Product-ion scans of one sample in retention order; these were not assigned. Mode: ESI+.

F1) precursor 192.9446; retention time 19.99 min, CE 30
107.967 / 100,
137.096 / 8,
175.148 / 5

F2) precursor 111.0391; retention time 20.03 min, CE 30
78.999 / 22,
88.005 / 100,
97.010 / 16

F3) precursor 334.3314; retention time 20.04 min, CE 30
107.967 / 100,
226.778 / 40,
289.774 / 38,
328.321 / 38

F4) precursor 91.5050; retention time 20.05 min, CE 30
52.019 / 58,
56.965 / 5,
59.930 / 17,
65.026 / 7,
79.997 / 25,
88.004 / 8,
89.002 / 100

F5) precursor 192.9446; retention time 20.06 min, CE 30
107.967 / 100,
137.096 / 11,
151.950 / 4,
175.148 / 7

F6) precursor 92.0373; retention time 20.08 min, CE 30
52.019 / 100,
59.931 / 14,
63.941 / 4,
65.026 / 6,
65.968 / 4,
66.021 / 7,
79.997 / 12,
80.049 / 6,
85.054 / 4,
89.002 / 75,
90.001 / 10,
92.037 / 14

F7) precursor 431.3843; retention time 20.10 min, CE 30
95.086 / 26,
107.967 / 100,
108.879 / 26,
114.940 / 30,
163.148 / 36,
188.825 / 27,
228.196 / 29,
382.734 / 33

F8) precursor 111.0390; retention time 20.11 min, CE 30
78.999 / 21,
88.005 / 100,
97.010 / 15

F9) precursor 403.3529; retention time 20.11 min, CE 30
95.313 / 32,
107.966 / 100,
107.997 / 35,
143.217 / 34,
220.519 / 34

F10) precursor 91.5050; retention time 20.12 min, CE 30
52.019 / 64,
59.930 / 9,
65.026 / 7,
79.997 / 22,
88.005 / 6,
89.002 / 100

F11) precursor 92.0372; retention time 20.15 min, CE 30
52.019 / 100,
59.931 / 11,
65.026 / 8,
79.997 / 21,
89.002 / 79,
90.001 / 11,
92.037 / 15

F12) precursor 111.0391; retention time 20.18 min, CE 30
78.999 / 22,
88.005 / 100,
97.010 / 15

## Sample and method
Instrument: Thermo Q Exactive Orbitrap
Preparation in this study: Intestinal contents lysed in acetonitrile/methanol/ammonium bicarbonate, proteins precipitated with methanol, dried and reconstituted; RPLC positive mode on Hypersil Gold C18, Q Exactive HF Orbitrap, 30 min gradient.
Run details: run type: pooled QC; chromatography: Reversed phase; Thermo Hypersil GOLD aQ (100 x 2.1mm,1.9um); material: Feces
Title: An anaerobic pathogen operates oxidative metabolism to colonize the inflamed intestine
